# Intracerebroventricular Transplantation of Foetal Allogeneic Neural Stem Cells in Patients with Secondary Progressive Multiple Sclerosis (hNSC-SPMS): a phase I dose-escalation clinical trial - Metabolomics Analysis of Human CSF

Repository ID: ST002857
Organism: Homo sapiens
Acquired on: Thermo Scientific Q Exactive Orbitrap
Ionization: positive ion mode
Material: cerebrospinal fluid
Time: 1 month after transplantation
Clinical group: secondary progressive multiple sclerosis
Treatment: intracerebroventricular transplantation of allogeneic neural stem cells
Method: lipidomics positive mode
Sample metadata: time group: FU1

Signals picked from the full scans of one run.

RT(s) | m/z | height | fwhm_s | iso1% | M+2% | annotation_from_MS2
46 | 299.0785 | 1.1e6 | 8 | 12 | - |
46 | 300.0605 | 1.1e6 | 8 | - | - |
46 | 322.0773 | 8.9e5 | 8 | 19 | 12 |
46 | 332.1191 | 8.9e5 | 6 | - | - |
46 | 301.0580 | 8.0e5 | 8 | - | - |
46 | 264.0899 | 7.9e5 | 8 | - | - |
46 | 285.1001 | 7.3e5 | 8 | - | - |
46 | 252.0171 | 7.2e5 | 8 | - | - |
46 | 226.0419 | 6.5e5 | 8 | 9 | 7 |
46 | 287.0794 | 4.7e5 | 8 | - | - |
46 | 207.0316 | 4.1e5 | 8 | - | - |
46 | 269.0688 | 4.1e5 | 8 | - | - |
46 | 316.0919 | 3.6e5 | 6 | - | - |
46 | 282.0496 | 3.5e5 | 8 | - | - |
46 | 267.0896 | 3.2e5 | 8 | - | - |
48 | 415.2109 | 2.8e7 | 8 | 27 | 4 |
48 | 432.2375 | 4.2e6 | 8 | 27 | 4 |
48 | 867.3701 | 1.3e6 | 6 | 50 | 21 |
48 | 851.3962 | 8.9e5 | 6 | 54 | 17 |
48 | 281.1380 | 8.7e5 | 8 | 16 | - |
48 | 397.2006 | 3.4e5 | 8 | 26 | - |
48 | 295.1173 | 3.0e5 | 8 | 15 | - |
50 | 473.2640 | 2.8e7 | 10 | 29 | 5 |
50 | 460.2687 | 1.1e6 | 9 | 28 | 5 |
50 | 502.3157 | 8.5e5 | 9 | 31 | 6 |
54 | 225.1081 | 3.9e5 | 64 | 12 | - |
56 | 165.0508 | 8.5e5 | 78 | 5 | 15 |
68 | 309.2058 | 4.1e5 | 8 | 19 | - |
70 | 181.0283 | 3.3e5 | 77 | - | - |
72 | 315.0926 | 2.0e6 | 9 | - | - |
72 | 229.0188 | 7.6e5 | 7 | - | - |
72 | 230.0004 | 5.9e5 | 6 | 10 | - |
72 | 210.9907 | 5.7e5 | 6 | - | - |
72 | 266.0691 | 5.1e5 | 6 | - | - |
72 | 316.0919 | 4.2e5 | 9 | - | - |
72 | 284.1207 | 4.1e5 | 9 | 13 | - |
72 | 284.0292 | 3.6e5 | 6 | - | - |
73 | 223.0634 | 6.6e7 | 7 | 1 | 10 |
73 | 297.0822 | 5.9e7 | 6 | 22 | 14 |
73 | 299.0614 | 3.9e7 | 6 | - | - |
73 | 389.1112 | 3.3e7 | 5 | 31 | 18 |
73 | 371.1008 | 3.3e7 | 6 | 31 | 17 |
73 | 411.0932 | 2.7e7 | 7 | 32 | 18 |
73 | 281.0507 | 2.0e7 | 5 | - | - |
73 | 225.0427 | 1.8e7 | 7 | - | - |
73 | 341.1083 | 1.1e7 | 7 | 22 | 13 |
73 | 355.0694 | 1.1e7 | 5 | 26 | 17 |
73 | 224.0625 | 8.6e6 | 7 | 8 | 5 |
73 | 300.0610 | 7.5e6 | 7 | - | - |
73 | 209.1022 | 7.2e6 | 6 | 6 | 6 |
73 | 227.0219 | 7.2e6 | 7 | - | - |
73 | 322.0773 | 7.1e6 | 5 | - | - |
73 | 248.0586 | 5.3e6 | 7 | - | - |
73 | 427.0672 | 5.3e6 | 7 | 28 | 24 |
73 | 301.0580 | 5.1e6 | 6 | - | - |
73 | 149.0448 | 4.7e6 | 5 | 4 | 7 |
73 | 167.0553 | 4.2e6 | 6 | 4 | 8 |
73 | 229.0012 | 3.9e6 | 7 | - | - |
73 | 250.0379 | 3.8e6 | 7 | - | - |
73 | 283.1209 | 3.8e6 | 7 | - | - |
73 | 282.0497 | 3.6e6 | 5 | 7 | 8 |
73 | 151.0240 | 2.9e6 | 5 | 3 | 7 |
73 | 190.0712 | 2.9e6 | 5 | 6 | 8 |
73 | 211.0815 | 2.8e6 | 6 | 5 | 6 |
73 | 283.0475 | 2.7e6 | 5 | - | - |
73 | 226.0417 | 2.3e6 | 7 | 8 | 8 |
73 | 191.0916 | 2.3e6 | 5 | 6 | 7 |
73 | 252.0171 | 2.2e6 | 6 | - | - |
73 | 283.0303 | 2.0e6 | 7 | - | - |
73 | 169.0345 | 1.9e6 | 5 | - | - |
73 | 285.1002 | 1.8e6 | 9 | - | - |
73 | 227.0394 | 1.7e6 | 6 | 3 | 3 |
73 | 264.0900 | 1.7e6 | 7 | 3 | 11 |
73 | 192.0505 | 1.7e6 | 5 | 4 | 5 |
73 | 207.0315 | 1.7e6 | 7 | - | - |
73 | 287.0794 | 1.4e6 | 7 | - | - |
73 | 323.0766 | 1.3e6 | 5 | - | - |
73 | 406.1379 | 1.2e6 | 5 | 29 | 15 |
73 | 269.0688 | 1.0e6 | 7 | - | - |
73 | 228.0210 | 9.6e5 | 7 | 10 | - |
73 | 251.1490 | 9.6e5 | 6 | 7 | 8 |
73 | 324.0738 | 9.3e5 | 5 | 19 | - |
73 | 267.0896 | 9.3e5 | 7 | - | - |
73 | 332.1191 | 9.0e5 | 9 | 22 | 14 |
73 | 193.0710 | 7.2e5 | 5 | - | - |
73 | 338.1085 | 7.2e5 | 6 | 17 | 12 |
73 | 249.0572 | 6.8e5 | 6 | - | - |
73 | 434.1692 | 6.8e5 | 6 | 37 | 23 |
73 | 289.0587 | 6.8e5 | 7 | - | - |
73 | 210.1017 | 6.5e5 | 6 | - | - |
73 | 302.0569 | 6.4e5 | 7 | 10 | - |
73 | 271.0480 | 6.2e5 | 7 | - | - |
73 | 250.0554 | 5.2e5 | 7 | - | - |
73 | 471.1018 | 5.2e5 | 5 | - | - |
73 | 285.0094 | 5.1e5 | 5 | - | - |
73 | 150.0443 | 5.1e5 | 5 | - | - |
73 | 174.0400 | 4.9e5 | 5 | - | - |
73 | 168.0548 | 4.7e5 | 5 | - | - |
73 | 268.9780 | 4.6e5 | 5 | - | - |
73 | 230.9806 | 4.5e5 | 7 | - | - |
73 | 359.1188 | 4.2e5 | 5 | 25 | 15 |
73 | 251.0366 | 4.2e5 | 7 | - | - |
73 | 171.0138 | 4.1e5 | 6 | - | - |
73 | 252.0347 | 4.1e5 | 5 | - | - |
73 | 375.0935 | 4.1e5 | 5 | - | - |
73 | 433.0753 | 3.8e5 | 6 | 26 | - |
73 | 285.1172 | 3.6e5 | 9 | - | - |
73 | 153.0033 | 3.5e5 | 5 | - | - |
73 | 393.1056 | 3.4e5 | 6 | - | - |
73 | 213.0607 | 3.3e5 | 6 | - | - |
73 | 152.0236 | 3.2e5 | 5 | - | - |
73 | 230.9981 | 3.1e5 | 7 | - | - |
73 | 415.0870 | 3.0e5 | 6 | - | - |
73 | 420.1534 | 3.0e5 | 6 | 41 | 17 |
73 | 179.8766 | 3.0e5 | 6 | - | - |
74 | 391.0907 | 1.0e6 | 9 | - | - |
74 | 408.1172 | 1.0e6 | 6 | 27 | 16 |
74 | 359.0280 | 5.3e5 | 6 | 23 | - |
75 | 355.2839 | 1.4e6 | 11 | 24 | - |
75 | 395.2764 | 7.6e5 | 8 | 21 | - |
77 | 184.0818 | 1.7e6 | 101 | 5 | 16 |
80 | 244.1392 | 5.8e5 | 77 | - | - |
89 | 325.2346 | 9.4e5 | 5 | - | - |
89 | 285.2421 | 4.1e5 | 6 | - | - |
89 | 405.1063 | 3.2e5 | 4 | - | - |
92 | 336.3256 | 3.7e5 | 7 | 29 | - |
93 | 371.1008 | 1.1e8 | 9 | 34 | 18 |
93 | 463.1299 | 9.0e7 | 6 | 42 | 25 | C23H22F3N2O3S+
93 | 445.1194 | 6.0e7 | 6 | 40 | 23 |
93 | 355.0694 | 2.9e7 | 10 | 26 | 16 |
93 | 485.1120 | 2.1e7 | 6 | 40 | 24 |
93 | 480.1566 | 1.9e7 | 6 | 38 | 23 |
93 | 224.0624 | 1.1e7 | 9 | 8 | 6 |
93 | 429.0882 | 9.8e6 | 6 | 33 | 20 |
93 | 167.0553 | 7.7e6 | 9 | 4 | 6 |
93 | 190.0712 | 4.3e6 | 9 | 5 | 7 |
93 | 501.0858 | 4.2e6 | 6 | 44 | 35 |
93 | 241.0739 | 2.6e6 | 6 | - | - |
93 | 207.0313 | 2.6e6 | 9 | 3 | 9 |
93 | 521.1832 | 1.8e6 | 6 | 46 | 22 |
93 | 467.1235 | 1.8e6 | 5 | 24 | - |
93 | 264.0899 | 1.7e6 | 10 | - | - |
93 | 508.1881 | 1.6e6 | 5 | 37 | - |
93 | 449.1133 | 1.3e6 | 5 | 27 | - |
93 | 375.0942 | 1.2e6 | 10 | 18 | - |
93 | 338.1085 | 1.0e6 | 9 | 23 | 15 |
93 | 150.0443 | 8.9e5 | 9 | - | - |
93 | 168.0548 | 7.8e5 | 10 | - | - |
93 | 462.1461 | 7.8e5 | 5 | - | - |
93 | 494.1721 | 6.3e5 | 6 | 45 | - |
93 | 489.1060 | 6.1e5 | 4 | - | - |
93 | 266.9978 | 6.0e5 | 9 | - | - |
93 | 357.1396 | 5.8e5 | 7 | 29 | - |
93 | 284.1206 | 5.8e5 | 11 | - | - |
93 | 179.8766 | 5.1e5 | 9 | - | - |
93 | 285.1172 | 4.3e5 | 11 | - | - |
93 | 147.0657 | 4.0e5 | 6 | - | - |
93 | 285.0268 | 3.7e5 | 10 | - | - |
93 | 208.0311 | 3.6e5 | 9 | - | - |
93 | 359.0624 | 3.4e5 | 9 | - | - |
93 | 343.0892 | 3.4e5 | 11 | - | - |
93 | 227.0569 | 3.3e5 | 9 | - | - |
93 | 308.0254 | 3.1e5 | 7 | - | - |
93 | 489.1450 | 3.1e5 | 7 | 43 | - |
93 | 242.0727 | 3.1e5 | 5 | - | - |
94 | 297.0821 | 9.8e7 | 9 | 21 | 14 |
94 | 223.0634 | 8.5e7 | 9 | 2 | 10 |
94 | 299.0614 | 4.8e7 | 10 | - | - |
94 | 281.0506 | 2.9e7 | 9 | - | - |
94 | 225.0426 | 1.7e7 | 10 | - | - |
94 | 341.1083 | 1.5e7 | 11 | 22 | 14 |
94 | 209.1022 | 1.3e7 | 10 | 6 | 7 |
94 | 300.0608 | 9.2e6 | 10 | - | - |
94 | 322.0773 | 8.9e6 | 10 | - | - |
94 | 149.0447 | 8.5e6 | 9 | 4 | 7 |
94 | 301.0580 | 6.3e6 | 10 | - | - |
94 | 282.0496 | 5.3e6 | 9 | 7 | 10 |
94 | 191.0916 | 5.0e6 | 9 | 6 | 6 |
94 | 248.0586 | 4.7e6 | 10 | 3 | 10 |
94 | 283.1208 | 4.2e6 | 11 | - | - |
94 | 283.0474 | 3.6e6 | 9 | - | - |
94 | 283.0302 | 2.3e6 | 10 | - | - |
94 | 226.0418 | 2.3e6 | 10 | 9 | 7 |
94 | 251.1490 | 2.2e6 | 10 | 7 | 10 |
94 | 252.0171 | 1.9e6 | 10 | - | - |
94 | 323.0765 | 1.7e6 | 10 | - | - |
94 | 210.1017 | 1.1e6 | 10 | 11 | - |
94 | 324.0738 | 9.5e5 | 10 | 30 | - |
94 | 228.0210 | 8.6e5 | 10 | 9 | - |
94 | 302.0568 | 8.2e5 | 10 | 13 | - |
94 | 271.0480 | 6.7e5 | 10 | - | - |
94 | 268.9780 | 6.7e5 | 10 | - | - |
94 | 352.3204 | 6.5e5 | 7 | 19 | - |
94 | 249.0574 | 5.8e5 | 10 | - | - |
94 | 285.0094 | 5.3e5 | 10 | - | - |
94 | 230.0004 | 5.3e5 | 10 | 13 | - |
94 | 210.9906 | 5.1e5 | 10 | - | - |
94 | 284.0291 | 4.7e5 | 10 | - | - |
94 | 251.0367 | 4.6e5 | 9 | - | - |
94 | 230.9805 | 3.8e5 | 9 | - | - |
94 | 230.9980 | 3.7e5 | 9 | - | - |
94 | 192.0910 | 3.6e5 | 10 | - | - |
94 | 267.0343 | 3.2e5 | 9 | - | - |
94 | 251.0028 | 3.2e5 | 10 | - | - |
96 | 227.0218 | 6.3e6 | 10 | - | - |
96 | 229.0012 | 3.5e6 | 10 | - | - |
96 | 151.0240 | 3.4e6 | 10 | 4 | 7 |
96 | 211.0814 | 3.2e6 | 11 | 6 | 8 |
96 | 250.0378 | 2.9e6 | 10 | - | - |
96 | 169.0345 | 2.3e6 | 10 | 4 | 8 |
96 | 227.0394 | 1.7e6 | 10 | - | - |
96 | 192.0504 | 1.7e6 | 10 | 5 | 6 |
96 | 287.0794 | 1.4e6 | 11 | - | - |
96 | 193.0709 | 1.1e6 | 10 | 5 | 5 |
96 | 269.0688 | 9.0e5 | 11 | - | - |
96 | 267.0895 | 8.5e5 | 11 | - | - |
96 | 289.0587 | 7.2e5 | 11 | - | - |
96 | 253.1283 | 6.2e5 | 12 | - | - |
96 | 229.0188 | 5.8e5 | 11 | - | - |
96 | 174.0400 | 5.7e5 | 9 | - | - |
96 | 359.1189 | 5.2e5 | 11 | 25 | - |
96 | 171.0138 | 3.8e5 | 11 | - | - |
96 | 152.0235 | 3.5e5 | 10 | - | - |
96 | 393.1043 | 3.5e5 | 9 | - | - |
96 | 153.0032 | 3.0e5 | 9 | - | - |
97 | 389.1111 | 3.0e7 | 7 | 29 | 17 |
97 | 411.0931 | 1.3e7 | 7 | 29 | 17 |
97 | 427.0672 | 1.9e6 | 7 | - | - |
97 | 285.1001 | 1.8e6 | 11 | - | - |
97 | 406.1377 | 1.1e6 | 7 | 28 | 14 |
97 | 280.2632 | 5.5e5 | 9 | 18 | - |
97 | 434.1690 | 4.1e5 | 9 | - | - |
97 | 213.0608 | 3.9e5 | 11 | - | - |
97 | 471.1017 | 3.9e5 | 7 | - | - |
98 | 408.1171 | 1.3e6 | 6 | 27 | 16 |
98 | 391.0904 | 1.3e6 | 6 | 28 | 15 |
98 | 237.0790 | 1.2e6 | 5 | - | - |
98 | 403.1269 | 8.0e5 | 6 | - | - |
98 | 425.1089 | 4.5e5 | 4 | - | - |
98 | 433.1376 | 4.3e5 | 6 | 35 | 22 |
98 | 420.1532 | 3.3e5 | 7 | 30 | - |
98 | 449.0786 | 3.0e5 | 6 | 32 | 23 |
99 | 355.2839 | 1.4e6 | 14 | 25 | - |
99 | 395.2763 | 5.3e5 | 9 | 27 | - |
104 | 558.1341 | 1.1e6 | 5 | - | - |
104 | 630.1730 | 6.7e5 | 5 | 54 | 38 |
104 | 671.1992 | 4.3e5 | 6 | 59 | 37 |
107 | 336.3258 | 5.7e5 | 6 | - | - | C22H42NO+
107 | 354.3362 | 5.7e5 | 6 | 21 | - |
107 | 412.3893 | 4.1e5 | 6 | - | - |
108 | 353.2658 | 4.3e7 | 5 | 20 | 2 |
108 | 313.2733 | 6.0e6 | 7 | 20 | 2 |
108 | 331.2838 | 3.3e6 | 7 | 23 | - |
108 | 282.2788 | 2.8e6 | 6 | 19 | - |
108 | 413.2743 | 2.5e6 | 7 | 33 | 11 |
108 | 376.3179 | 1.8e6 | 6 | 27 | - |
108 | 654.3307 | 1.5e6 | 5 | 37 | - |
108 | 637.3041 | 1.4e6 | 5 | 40 | - |
108 | 659.2867 | 1.0e6 | 4 | - | - |
108 | 429.2517 | 7.5e5 | 6 | 29 | - |
108 | 369.2399 | 6.8e5 | 5 | 20 | - |
108 | 435.2563 | 4.8e5 | 7 | 35 | - |
108 | 695.3571 | 4.4e5 | 5 | - | - |
108 | 563.0896 | 4.1e5 | 5 | 50 | - |
108 | 126.2435 | 3.8e5 | 5 | - | - |
108 | 348.3104 | 3.2e5 | 6 | - | - |
109 | 683.5429 | 1.8e6 | 5 | 46 | 9 |
109 | 568.1916 | 7.0e5 | 7 | 35 | 28 |
109 | 359.0623 | 5.4e5 | 12 | - | - |
109 | 374.3020 | 4.7e5 | 6 | - | - |
109 | 743.5500 | 4.1e5 | 5 | 65 | - |
109 | 483.2710 | 3.2e5 | 7 | - | - |
109 | 441.2247 | 3.1e5 | 5 | - | - |
110 | 371.1008 | 2.8e8 | 10 | 36 | 19 |
110 | 554.1753 | 1.6e8 | 5 | 51 | 34 |
110 | 355.0694 | 5.1e7 | 12 | 28 | 16 |
110 | 537.1489 | 3.9e7 | 5 | 46 | 30 |
110 | 519.1384 | 1.9e7 | 5 | 48 | 27 |
110 | 559.1309 | 9.9e6 | 7 | 42 | 30 |
110 | 595.2016 | 8.3e6 | 6 | 53 | 33 |
110 | 315.0926 | 4.3e6 | 5 | 19 | 14 |
110 | 375.0935 | 3.2e6 | 7 | - | - |
110 | 503.1069 | 2.5e6 | 5 | 46 | 29 |
110 | 575.1044 | 2.4e6 | 6 | 43 | 38 |
110 | 416.1276 | 1.3e6 | 12 | - | - |
110 | 582.2063 | 1.2e6 | 6 | 58 | 28 |
110 | 266.9980 | 7.7e5 | 13 | - | - |
110 | 623.0561 | 7.5e5 | 5 | - | - |
110 | 417.1228 | 7.2e5 | 12 | - | - |
110 | 341.0530 | 4.9e5 | 6 | 17 | 16 |
110 | 125.0998 | 4.2e5 | 12 | - | - |
112 | 618.1007 | 1.1e6 | 5 | 50 | 38 |
113 | 405.1062 | 3.2e5 | 9 | - | - |
114 | 325.2348 | 8.0e5 | 6 | 17 | - |
114 | 285.2420 | 3.3e5 | 10 | - | - |
114 | 385.2430 | 3.1e5 | 6 | - | - |
115 | 297.0822 | 8.7e7 | 7 | - | - |
115 | 223.0634 | 7.8e7 | 12 | 2 | 10 |
115 | 445.1195 | 7.7e7 | 7 | 41 | 23 |
115 | 299.0615 | 4.2e7 | 7 | - | - |
115 | 281.0506 | 2.6e7 | 7 | - | - |
115 | 298.0820 | 1.8e7 | 7 | - | - |
115 | 225.0427 | 1.6e7 | 12 | 2 | 9 |
115 | 341.1084 | 1.5e7 | 9 | 22 | 12 |
115 | 209.1022 | 1.2e7 | 7 | 7 | 6 |
115 | 299.0785 | 1.1e7 | 7 | 14 | 5 |
115 | 224.0626 | 1.0e7 | 12 | 9 | 7 |
115 | 300.0607 | 8.2e6 | 7 | - | - |
115 | 149.0448 | 7.1e6 | 6 | 4 | 7 |
115 | 322.0774 | 6.7e6 | 7 | - | - |
115 | 167.0553 | 6.2e6 | 7 | 3 | 6 |
115 | 301.0580 | 5.8e6 | 7 | - | - |
115 | 227.0219 | 5.6e6 | 12 | - | - |
115 | 494.1722 | 4.8e6 | 6 | 42 | 24 |
115 | 191.0916 | 4.7e6 | 7 | 6 | 6 |
115 | 282.0497 | 4.6e6 | 7 | - | - |
115 | 248.0586 | 4.1e6 | 12 | - | - |
115 | 190.0712 | 3.3e6 | 7 | 5 | 7 |
115 | 283.0474 | 3.2e6 | 9 | - | - |
115 | 229.0012 | 3.0e6 | 12 | - | - |
115 | 151.0240 | 2.6e6 | 7 | 4 | 6 |
115 | 211.0815 | 2.5e6 | 7 | 5 | 6 |
115 | 207.0315 | 2.5e6 | 12 | 4 | 10 |
115 | 251.1490 | 2.4e6 | 7 | 6 | 7 |
115 | 226.0418 | 2.0e6 | 12 | 6 | - |
115 | 250.0379 | 2.0e6 | 12 | - | - |
115 | 283.0303 | 1.9e6 | 7 | - | - |
115 | 477.1460 | 1.9e6 | 5 | 39 | 26 |
115 | 169.0345 | 1.8e6 | 7 | - | - |
115 | 449.1140 | 1.6e6 | 7 | 18 | - |
115 | 264.0899 | 1.5e6 | 12 | - | - |
115 | 237.0790 | 1.5e6 | 11 | - | - |
115 | 521.1831 | 1.4e6 | 9 | 44 | - |
115 | 323.0767 | 1.3e6 | 6 | - | - |
115 | 192.0505 | 1.2e6 | 7 | - | - |
115 | 508.1886 | 1.1e6 | 7 | 38 | - |
115 | 252.0171 | 1.1e6 | 12 | - | - |
115 | 210.1017 | 1.1e6 | 7 | 11 | - |
115 | 287.0794 | 1.0e6 | 12 | - | - |
115 | 193.0710 | 8.7e5 | 6 | - | - |
115 | 338.1086 | 8.7e5 | 10 | - | - |
115 | 462.1463 | 8.5e5 | 9 | - | - |
115 | 324.0739 | 8.0e5 | 7 | 24 | - |
115 | 269.0689 | 7.9e5 | 12 | - | - |
115 | 150.0443 | 7.3e5 | 7 | - | - |
115 | 168.0548 | 7.1e5 | 6 | - | - |
115 | 228.0210 | 6.9e5 | 12 | - | - |
115 | 302.0573 | 6.6e5 | 10 | 8 | - |
115 | 268.9781 | 6.5e5 | 12 | - | - |
115 | 285.0094 | 6.0e5 | 15 | - | - |
115 | 284.1205 | 5.2e5 | 12 | 15 | - |
115 | 249.0573 | 5.1e5 | 7 | - | - |
115 | 285.1173 | 4.9e5 | 13 | - | - |
115 | 284.0472 | 4.6e5 | 9 | - | - |
115 | 271.0481 | 4.6e5 | 15 | - | - |
115 | 179.8765 | 4.3e5 | 7 | - | - |
115 | 250.0555 | 4.1e5 | 6 | - | - |
115 | 174.0400 | 3.9e5 | 6 | - | - |
115 | 230.0005 | 3.8e5 | 11 | - | - |
115 | 285.0266 | 3.6e5 | 6 | - | - |
115 | 230.9981 | 3.3e5 | 7 | - | - |
116 | 463.1301 | 8.3e7 | 9 | 43 | 25 | C23H22F3N2O3S+
116 | 485.1121 | 1.5e7 | 10 | 36 | 22 |
116 | 429.0884 | 1.2e7 | 9 | 33 | 19 |
116 | 501.0860 | 2.7e6 | 10 | 40 | 31 |
116 | 467.1243 | 1.6e6 | 9 | 29 | 5 |
116 | 373.0792 | 7.3e5 | 11 | - | - |
116 | 229.0188 | 4.6e5 | 13 | - | - |
116 | 253.1284 | 4.4e5 | 9 | - | - |
116 | 357.1399 | 4.3e5 | 10 | 21 | - |
116 | 192.0911 | 4.0e5 | 6 | - | - |
116 | 210.9906 | 3.9e5 | 12 | - | - |
116 | 284.0291 | 3.2e5 | 10 | - | - |
118 | 352.3206 | 6.1e5 | 9 | 23 | - |
118 | 704.1893 | 4.8e5 | 5 | - | - |
118 | 745.2181 | 4.7e5 | 7 | 72 | 55 |
118 | 705.1911 | 4.1e5 | 6 | 60 | - |
119 | 480.1568 | 3.1e7 | 7 | 40 | 24 |
119 | 505.1771 | 5.9e6 | 6 | 41 | 24 |
119 | 415.0363 | 3.8e6 | 5 | 32 | 20 |
119 | 359.0283 | 1.3e6 | 7 | 26 | 15 |
119 | 507.0952 | 1.1e6 | 5 | 37 | - |
119 | 545.1205 | 8.8e5 | 5 | 44 | 39 |
119 | 447.0995 | 8.3e5 | 5 | 41 | 27 |
119 | 341.0169 | 8.1e5 | 7 | 23 | 15 |
119 | 523.1856 | 7.1e5 | 9 | 36 | 25 |
119 | 489.1455 | 6.9e5 | 9 | 34 | 16 |
119 | 484.1510 | 6.7e5 | 9 | - | - |
119 | 486.1457 | 6.3e5 | 6 | 36 | - |
119 | 547.2243 | 6.1e5 | 4 | 40 | - |
119 | 487.1664 | 4.3e5 | 4 | - | - |
119 | 433.1377 | 4.0e5 | 6 | 36 | - |
119 | 561.0969 | 3.4e5 | 6 | - | - |
119 | 391.0904 | 3.3e5 | 6 | 32 | - |
119 | 326.9643 | 3.1e5 | 6 | - | - |
120 | 431.0678 | 1.0e6 | 10 | 33 | 20 |
120 | 449.0790 | 3.0e5 | 13 | 34 | - |
121 | 690.1400 | 1.4e6 | 6 | 64 | 47 |
121 | 403.1268 | 9.4e5 | 6 | 23 | 15 |
121 | 280.2631 | 5.3e5 | 9 | 26 | - |
